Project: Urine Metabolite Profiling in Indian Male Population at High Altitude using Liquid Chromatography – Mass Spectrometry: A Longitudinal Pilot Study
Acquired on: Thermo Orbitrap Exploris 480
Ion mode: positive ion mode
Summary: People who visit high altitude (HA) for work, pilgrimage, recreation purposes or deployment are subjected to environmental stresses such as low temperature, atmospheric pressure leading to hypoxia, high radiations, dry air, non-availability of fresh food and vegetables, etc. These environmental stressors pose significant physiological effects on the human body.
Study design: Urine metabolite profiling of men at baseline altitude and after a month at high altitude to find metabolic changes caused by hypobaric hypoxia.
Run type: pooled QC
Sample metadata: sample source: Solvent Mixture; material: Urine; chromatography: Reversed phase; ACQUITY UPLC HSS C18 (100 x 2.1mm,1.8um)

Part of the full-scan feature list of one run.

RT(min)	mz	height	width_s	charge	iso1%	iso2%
0.66	186.0187	8.3e6	5	-	-	-
0.66	143.0414	8.2e6	6	1	10	18
0.66	244.9925	8.2e6	6	1	22	-
0.66	100.0244	7.8e6	5	-	-	-
0.66	100.5264	7.8e6	6	-	-	-
0.66	400.9392	7.0e6	5	1	38	37
0.66	188.0517	6.9e6	6	1	22	65
0.66	443.9618	6.7e6	4	-	-	-
0.66	234.1813	6.5e6	7	1	9	-
0.66	101.0196	6.3e6	6	1	12	-
0.66	444.9580	6.1e6	5	-	-	-
0.66	182.0411	6.1e6	5	-	-	-
0.66	100.0288	6.0e6	5	-	-	-
0.66	220.9813	5.6e6	5	-	-	-
0.66	169.0458	5.1e6	6	-	-	-
0.66	372.9529	4.5e6	5	1	26	29
0.66	200.0517	4.4e6	6	-	-	-
0.66	286.9586	4.2e6	5	-	-	-
0.66	119.0302	4.0e6	6	-	-	-
0.66	328.9805	3.9e6	5	1	37	40
0.66	160.0567	3.8e6	6	-	-	-
0.66	423.9551	3.7e6	4	-	-	-
0.66	109.5317	3.5e6	5	-	-	-
0.66	182.9624	3.4e6	5	-	-	-
0.66	274.9500	3.4e6	5	-	-	-
0.66	382.9283	3.3e6	5	-	-	-
0.66	398.9062	3.2e6	5	1	38	30
0.66	445.9591	3.2e6	4	-	-	-
0.66	356.9753	3.1e6	5	-	-	-
0.66	353.9470	2.8e6	4	-	-	-
0.66	214.9176	2.8e6	5	-	-	-
0.66	309.9746	2.7e6	5	-	-	-
0.66	207.0575	2.6e6	6	-	-	-
0.66	159.0190	2.5e6	5	-	-	-
0.66	232.9283	2.5e6	4	-	-	-
0.66	384.9261	2.4e6	5	-	-	-
0.66	424.9560	2.3e6	5	-	-	-
0.66	198.0187	2.3e6	5	-	-	-
0.66	105.0033	2.3e6	5	-	-	-
0.66	268.9479	2.3e6	5	-	-	-
0.66	129.9792	2.3e6	5	-	-	-
0.67	152.0361	2.0e7	5	1	11	8
0.67	156.0142	5.7e6	6	-	-	-
0.67	188.1758	4.6e6	4	-	-	-
0.67	325.1608	4.3e6	4	-	-	-
0.67	136.0480	3.6e6	4	-	-	-
0.67	226.3711	3.4e6	8	-	-	-
0.67	146.1652	3.2e6	8	-	-	-
0.67	346.9087	2.3e6	3	-	-	-
0.67	374.9860	2.3e6	5	-	-	-
0.69	159.1493	1.2e7	9	1	10	-
0.69	129.1387	4.2e6	4	-	-	-
0.69	487.2140	2.9e6	5	-	-	-
0.70	136.0482	1.2e7	3	-	-	-
0.70	202.0477	4.6e6	8	-	-	-
0.70	270.9460	4.0e6	4	-	-	-
0.72	284.8797	1.3e7	3	-	-	-
0.72	300.8537	1.1e7	4	-	-	-
0.72	189.1599	7.9e6	3	-	-	-
0.72	306.8522	7.8e6	3	-	-	-
0.72	196.8685	7.4e6	3	-	-	-
0.72	322.8261	7.0e6	3	-	-	-
0.72	284.8702	6.7e6	3	-	-	-
0.72	300.8444	5.4e6	3	-	-	-
0.72	306.8615	4.4e6	3	-	-	-
0.72	166.9164	2.6e6	3	-	-	-
0.72	322.9176	2.4e6	3	-	-	-
0.74	142.9482	1.6e7	6	-	-	-
0.74	262.9072	5.9e6	4	-	-	-
0.74	110.0713	4.9e6	7	-	-	-
0.74	284.8891	3.9e6	4	-	-	-
0.74	205.1549	3.8e6	4	-	-	-
0.74	158.9221	3.8e6	7	-	-	-
0.74	278.8811	3.2e6	5	-	-	-
0.74	358.8125	2.5e6	3	-	-	-
0.74	222.8794	2.4e6	4	-	-	-
0.75	124.0870	3.3e6	14	-	-	-
0.75	300.8629	2.9e6	4	-	-	-
0.75	238.8534	2.7e6	4	-	-	-
0.77	180.9041	1.7e7	4	-	-	-
0.77	175.1442	8.5e6	6	-	-	-
0.77	112.8958	8.4e6	4	-	-	-
0.77	196.8781	7.1e6	5	-	-	-
0.77	238.8629	3.1e6	4	-	-	-
0.77	126.1027	2.5e6	4	-	-	-
0.79	189.0471	1.2e7	4	-	-	-
0.79	192.0745	1.1e7	4	-	-	-
0.79	175.0579	1.1e7	4	-	-	-
0.79	205.0684	8.9e6	4	-	-	-
0.79	178.0589	8.8e6	7	-	-	-
0.79	168.0632	7.1e6	6	-	-	-
0.79	203.0528	4.9e6	7	-	-	-
0.79	145.0472	4.4e6	4	-	-	-
0.79	200.0408	3.7e6	3	-	-	-
0.79	169.0585	3.2e6	3	-	-	-
0.79	241.0186	3.2e6	4	-	-	-
0.79	214.0565	2.9e6	3	-	-	-
0.79	217.0685	2.7e6	4	-	-	-
0.79	241.0297	2.6e6	3	-	-	-
0.79	191.0405	2.5e6	4	-	-	-
0.80	118.0611	1.5e7	5	-	-	-
0.80	256.0070	6.1e6	3	-	-	-
0.80	163.1159	5.6e6	5	-	-	-
0.80	175.0714	5.6e6	4	-	-	-
0.80	244.0792	5.0e6	4	-	-	-
0.80	140.0689	4.4e6	6	-	-	-
0.80	154.0202	2.6e6	7	-	-	-
0.80	241.1297	2.4e6	6	-	-	-
0.82	106.0862	1.3e7	4	-	-	-
0.82	160.0369	1.0e7	5	-	-	-
0.82	154.0587	6.9e6	4	-	-	-
0.82	193.1547	5.6e6	4	-	-	-
0.82	478.1644	3.8e6	4	-	-	-
0.82	104.0819	3.1e6	6	-	-	-
0.82	231.1451	2.3e6	4	-	-	-
0.83	104.0706	1.6e7	4	-	-	-
0.83	228.1224	1.3e7	4	1	14	-
0.83	399.1447	6.2e6	4	-	-	-
0.83	213.1233	5.6e6	3	-	-	-
0.83	242.1248	4.9e6	3	-	-	-
0.83	176.0109	4.8e6	5	-	-	-
0.83	225.1234	3.6e6	5	-	-	-
0.83	212.1006	2.4e6	6	-	-	-
0.85	198.0872	1.3e7	3	-	-	-
0.85	120.0654	1.2e7	7	-	-	-
0.85	157.0608	9.2e6	6	-	-	-
0.85	226.3715	7.3e6	6	-	-	-
0.85	128.0818	6.4e6	4	-	-	-
0.85	127.0501	5.5e6	4	-	-	-
0.85	146.1176	5.3e6	4	-	-	-
0.85	126.0662	4.2e6	5	-	-	-
0.85	261.1083	4.1e6	6	-	-	-
0.85	417.1981	4.0e6	4	-	-	-
0.85	113.0709	3.5e6	6	-	-	-
0.85	456.1825	3.0e6	6	-	-	-
0.85	259.1401	2.6e6	8	-	-	-
0.87	146.0812	2.0e7	6	1	7	-
0.87	246.1085	1.7e7	4	-	-	-
0.87	171.0764	1.5e7	5	-	-	-
0.87	365.1056	1.3e7	8	-	-	-
0.87	257.1608	1.3e7	4	-	-	-
0.87	114.0912	1.2e7	4	-	-	-
0.87	342.1773	1.1e7	5	1	25	-
0.87	251.1003	9.1e6	4	-	-	-
0.87	233.1245	8.2e6	5	-	-	-
0.87	132.1019	7.8e6	7	-	-	-
0.87	143.0815	7.5e6	5	-	-	-
0.87	175.1077	7.5e6	4	-	-	-
0.87	247.0926	6.3e6	5	-	-	-
0.87	242.0152	6.0e6	3	-	-	-
0.87	205.1183	6.0e6	5	-	-	-
0.87	190.1186	5.9e6	5	-	-	-
0.87	187.1078	5.0e6	9	-	-	-
0.87	381.0796	4.4e6	8	-	-	-
0.87	318.1295	4.2e6	5	-	-	-
0.87	145.0990	4.0e6	5	-	-	-
0.87	277.0894	3.6e6	4	-	-	-
0.87	243.0976	3.5e6	5	-	-	-
0.87	281.0745	3.5e6	3	-	-	-
0.87	262.1035	2.8e6	9	-	-	-
0.87	180.0689	2.7e6	4	-	-	-
0.87	257.0745	2.6e6	6	-	-	-
0.88	130.0863	1.6e7	9	1	7	-
0.88	248.1130	1.1e7	4	-	-	-
0.88	114.0550	1.0e7	3	-	-	-
0.88	247.1401	9.5e6	6	-	-	-
0.88	278.1235	8.4e6	4	-	-	-
0.88	174.1125	8.1e6	8	-	-	-
0.88	197.0533	7.4e6	7	-	-	-
0.88	258.0465	6.6e6	6	-	-	-
0.88	236.9983	5.4e6	3	-	-	-
0.88	349.1107	5.1e6	5	-	-	-
0.88	110.0601	4.8e6	5	-	-	-
0.88	285.2174	4.3e6	3	-	-	-
0.88	187.0577	4.2e6	7	-	-	-
0.88	216.1092	4.2e6	4	-	-	-
0.88	206.1024	3.4e6	7	-	-	-
0.88	301.1619	3.2e6	4	-	-	-
0.88	332.0951	3.2e6	8	-	-	-
0.88	228.0980	2.8e6	5	-	-	-
0.88	246.0949	2.8e6	7	-	-	-
0.88	258.1448	2.6e6	4	-	-	-
0.88	199.0636	2.3e6	4	-	-	-
0.90	205.0819	6.9e6	6	-	-	-
0.90	115.0865	6.1e6	14	-	-	-
0.90	194.0482	6.0e6	5	-	-	-
0.90	175.0907	5.1e6	6	-	-	-
0.90	353.1345	4.7e6	6	-	-	-
0.90	256.0902	3.4e6	4	-	-	-
0.90	224.0588	3.3e6	5	-	-	-
0.90	195.0740	3.0e6	4	-	-	-
0.90	227.0639	3.0e6	6	-	-	-
0.90	177.0217	2.6e6	4	-	-	-
0.90	618.2349	2.4e6	9	-	-	-
0.92	283.0418	8.4e6	6	-	-	-
0.92	161.0921	7.0e6	5	-	-	-
0.92	216.0980	5.2e6	9	-	-	-
0.92	351.0317	3.8e6	4	-	-	-
0.92	697.2273	3.8e6	7	1	41	-
0.92	219.0840	3.3e6	6	-	-	-
0.92	314.0847	3.1e6	15	-	-	-
0.92	158.0924	3.0e6	10	-	-	-
0.92	274.0922	2.9e6	13	-	-	-
0.92	260.0878	2.8e6	8	-	-	-
0.92	238.0381	2.7e6	5	-	-	-
0.92	263.0875	2.7e6	7	-	-	-
0.92	185.0421	2.6e6	6	-	-	-
0.92	183.0686	2.5e6	6	-	-	-
0.93	157.0971	1.8e7	4	-	-	-
0.93	167.0928	1.6e7	5	-	-	-
0.93	527.1585	1.3e7	7	1	21	-
0.93	114.0551	1.2e7	5	-	-	-
0.93	142.1227	8.9e6	6	-	-	-
0.93	189.0734	7.8e6	7	-	-	-
0.93	543.1325	4.2e6	7	-	-	-
0.93	201.1596	3.9e6	3	-	-	-
0.93	109.0318	3.6e6	6	-	-	-
0.93	604.2448	3.1e6	6	-	-	-
0.93	192.0325	2.5e6	4	-	-	-
0.93	132.0656	2.4e6	10	-	-	-
0.93	315.0491	2.3e6	5	-	-	-
0.95	189.0870	1.0e7	6	-	-	-
0.95	261.1446	8.8e6	5	-	-	-
0.95	254.0885	6.6e6	5	-	-	-
0.95	133.0608	6.2e6	8	-	-	-
0.95	227.0430	5.1e6	8	-	-	-
0.95	152.0567	4.7e6	4	-	-	-
0.95	390.1525	4.3e6	5	-	-	-
0.95	172.0605	4.3e6	5	-	-	-
0.95	291.1064	3.9e6	6	-	-	-
0.95	211.1056	3.1e6	6	-	-	-
0.95	387.0085	2.6e6	6	-	-	-
0.95	626.2265	2.4e6	6	-	-	-
0.95	369.0423	2.4e6	6	-	-	-
0.96	163.0424	1.0e7	7	-	-	-
0.96	199.0691	8.4e6	5	-	-	-
0.96	178.0532	7.9e6	5	-	-	-
0.96	198.0374	6.5e6	4	-	-	-
0.96	146.1175	6.3e6	5	-	-	-
0.96	186.0874	5.8e6	5	-	-	-
0.96	242.0153	4.8e6	5	-	-	-
0.96	111.0553	3.3e6	17	-	-	-
0.96	253.0794	2.7e6	5	-	-	-
0.96	136.0618	2.3e6	4	-	-	-
0.98	177.0870	1.1e7	4	-	-	-
0.98	102.0913	7.8e6	4	-	-	-
0.98	128.0818	6.2e6	6	-	-	-
0.98	231.1704	5.6e6	7	1	21	-
0.98	236.9982	5.4e6	6	-	-	-
0.98	371.1135	5.3e6	4	-	-	-
0.98	218.1267	3.1e6	6	-	-	-
0.98	176.1281	2.8e6	4	-	-	-
0.98	248.0200	2.7e6	6	-	-	-
1.00	341.0473	1.5e7	6	1	15	8
1.00	209.0557	1.1e7	5	-	-	-
1.00	283.0328	1.1e7	6	-	-	-
1.00	369.1295	9.0e6	4	-	-	-
1.00	252.9722	6.1e6	4	-	-	-
1.00	459.0859	6.1e6	5	-	-	-
1.00	278.1234	5.9e6	5	-	-	-
1.00	335.0685	4.2e6	5	-	-	-
1.00	481.0679	4.2e6	5	-	-	-
1.00	179.0451	4.1e6	4	-	-	-
1.00	328.0753	3.9e6	4	-	-	-
1.00	631.0771	3.8e6	5	-	-	-
1.00	241.1296	3.6e6	4	-	-	-
1.00	155.0451	3.6e6	5	-	-	-
1.00	511.1284	3.4e6	4	-	-	-
1.00	429.0255	3.3e6	4	-	-	-
1.00	147.0895	3.1e6	4	-	-	-
1.00	364.1174	2.8e6	5	-	-	-
1.00	380.1180	2.8e6	7	-	-	-
1.00	407.0434	2.7e6	5	-	-	-
1.00	402.9822	2.7e6	6	-	-	-
1.01	245.0769	2.0e7	5	-	-	-
1.01	104.0706	1.8e7	25	1	4	-
1.01	250.0380	1.4e7	6	1	9	-
1.01	100.0757	1.3e7	6	-	-	-
1.01	269.0745	1.2e7	6	1	13	-
1.01	185.1285	1.1e7	5	-	-	-
1.01	115.0502	7.3e6	8	-	-	-
1.01	426.0639	6.0e6	6	-	-	-
1.01	126.0913	5.8e6	8	-	-	-
1.01	256.1042	5.2e6	6	-	-	-
1.01	239.1392	4.8e6	5	-	-	-
1.01	247.0926	4.5e6	7	-	-	-
1.01	395.0061	4.1e6	5	-	-	-
1.01	210.0610	3.6e6	6	-	-	-
1.01	186.1125	3.5e6	10	-	-	-
1.01	153.0580	3.2e6	7	-	-	-
1.01	200.0353	3.1e6	5	-	-	-
1.01	198.0622	2.6e6	5	-	-	-
1.01	221.0645	2.5e6	12	-	-	-
1.03	178.0533	2.0e7	5	-	-	-
1.03	357.0501	1.9e7	6	1	10	-
1.03	339.1413	1.4e7	4	-	-	-
1.03	112.0505	1.4e7	4	-	-	-
1.03	182.0812	1.2e7	3	-	-	-
1.03	199.0826	1.1e7	11	-	-	-
1.03	689.2108	1.1e7	4	1	26	-
1.03	208.0717	9.6e6	4	-	-	-
1.03	368.1566	9.4e6	4	-	-	-
1.03	227.0857	8.2e6	4	-	-	-
1.03	301.1619	6.3e6	4	-	-	-
1.03	212.0046	6.3e6	6	-	-	-
1.03	124.0393	4.1e6	8	-	-	-
1.03	328.1140	3.9e6	5	-	-	-
1.03	154.0499	3.7e6	9	-	-	-
1.03	210.0875	3.7e6	4	-	-	-
1.03	166.0862	3.6e6	5	-	-	-
1.03	684.2554	3.3e6	5	-	-	-
1.03	262.1285	3.2e6	5	-	-	-
1.03	280.1390	2.8e6	6	-	-	-
1.03	705.1849	2.6e6	4	-	-	-
1.03	379.0321	2.4e6	6	-	-	-
1.03	155.0815	2.4e6	19	-	-	-
1.04	150.0773	2.1e7	4	-	-	-
1.04	247.1401	1.9e7	5	-	-	-
1.04	145.1336	1.7e7	4	-	-	-
1.04	168.1131	1.4e7	4	-	-	-
1.04	126.0662	1.4e7	4	-	-	-
1.04	163.1230	1.3e7	4	-	-	-
1.04	123.0553	1.1e7	4	-	-	-
1.04	255.1340	9.4e6	4	-	-	-
1.04	261.1445	8.4e6	5	-	-	-
1.04	286.1509	8.2e6	4	-	-	-
1.04	302.0871	7.8e6	5	1	15	-
1.04	344.1453	7.4e6	4	-	-	-
1.04	273.1081	6.8e6	4	-	-	-
1.04	243.1704	6.4e6	3	-	-	-
1.04	313.0643	5.1e6	5	-	-	-
1.04	206.1135	4.9e6	7	-	-	-
1.04	102.1268	4.6e6	15	-	-	-
1.04	248.1130	4.5e6	10	-	-	-
1.04	315.1774	3.9e6	4	-	-	-
1.04	121.0396	3.7e6	6	-	-	-
1.04	184.1080	3.6e6	4	-	-	-
1.04	245.1132	3.4e6	16	-	-	-
1.04	416.1300	3.3e6	5	-	-	-
1.04	343.1614	3.2e6	4	-	-	-
1.04	228.0865	3.2e6	4	-	-	-
1.04	182.0672	3.1e6	4	-	-	-
1.04	329.0381	3.0e6	4	-	-	-
1.04	206.0119	2.9e6	7	-	-	-
1.04	470.1092	2.9e6	10	-	-	-
1.04	291.0824	2.8e6	5	-	-	-
1.04	355.1248	2.6e6	8	-	-	-
1.04	163.0866	2.6e6	5	-	-	-
1.04	156.0655	2.5e6	13	-	-	-
1.04	357.2133	2.4e6	10	-	-	-
1.04	244.0928	2.3e6	13	-	-	-
1.04	406.1822	2.3e6	8	-	-	-
1.06	239.2249	2.1e7	4	-	-	-
1.06	283.1169	6.7e6	3	-	-	-
1.06	327.1300	2.9e6	5	-	-	-
1.06	134.0448	2.3e6	10	-	-	-
1.06	252.0537	2.3e6	7	-	-	-
1.08	130.0498	2.0e7	4	-	-	-
1.08	243.2067	1.6e7	5	-	-	-
1.08	133.0317	6.1e6	8	-	-	-
1.08	168.0655	5.8e6	6	-	-	-
1.08	171.1492	4.1e6	10	-	-	-
1.08	255.1452	3.9e6	5	-	-	-
1.08	219.0976	3.2e6	9	-	-	-
1.08	104.0528	2.9e6	4	-	-	-
1.08	164.0687	2.4e6	7	-	-	-
1.09	160.0968	1.7e7	6	-	-	-
1.09	247.1288	9.9e6	9	1	11	-
1.09	167.0694	8.1e6	5	-	-	-
1.09	167.0563	4.9e6	6	-	-	-
1.09	186.0761	4.7e6	6	-	-	-
1.09	291.1122	4.0e6	10	-	-	-
1.09	226.0686	3.6e6	6	-	-	-
1.09	149.0458	2.8e6	3	-	-	-
1.09	126.0547	2.8e6	7	-	-	-
1.09	102.0549	2.8e6	16	-	-	-
1.09	201.1234	2.7e6	6	-	-	-
1.09	275.1602	2.4e6	5	-	-	-
1.11	146.1175	2.2e7	3	-	-	-
1.11	283.1401	1.9e7	5	1	13	-
1.11	181.0720	1.5e7	9	-	-	-
1.11	360.1402	8.4e6	5	1	15	-
1.11	229.1480	7.9e6	11	-	-	-
1.11	126.0913	6.8e6	5	-	-	-
1.11	238.0744	4.8e6	11	-	-	-
1.11	229.1447	4.3e6	9	-	-	-
1.11	228.0981	3.6e6	5	-	-	-
1.11	368.1067	3.4e6	4	-	-	-
1.11	144.1131	3.4e6	8	-	-	-
1.11	233.1496	2.5e6	7	-	-	-
1.11	229.1664	2.4e6	9	-	-	-
1.11	192.0690	2.4e6	6	-	-	-
1.13	162.0761	1.9e7	9	1	9	-
1.13	140.0342	1.4e7	5	-	-	-
1.13	182.0811	1.3e7	3	1	16	-
1.13	184.0580	1.3e7	8	-	-	-
1.13	159.0277	8.8e6	3	-	-	-
1.13	157.0720	8.4e6	22	-	-	-
1.13	229.1621	8.4e6	10	-	-	-
1.13	229.1469	7.8e6	9	-	-	-
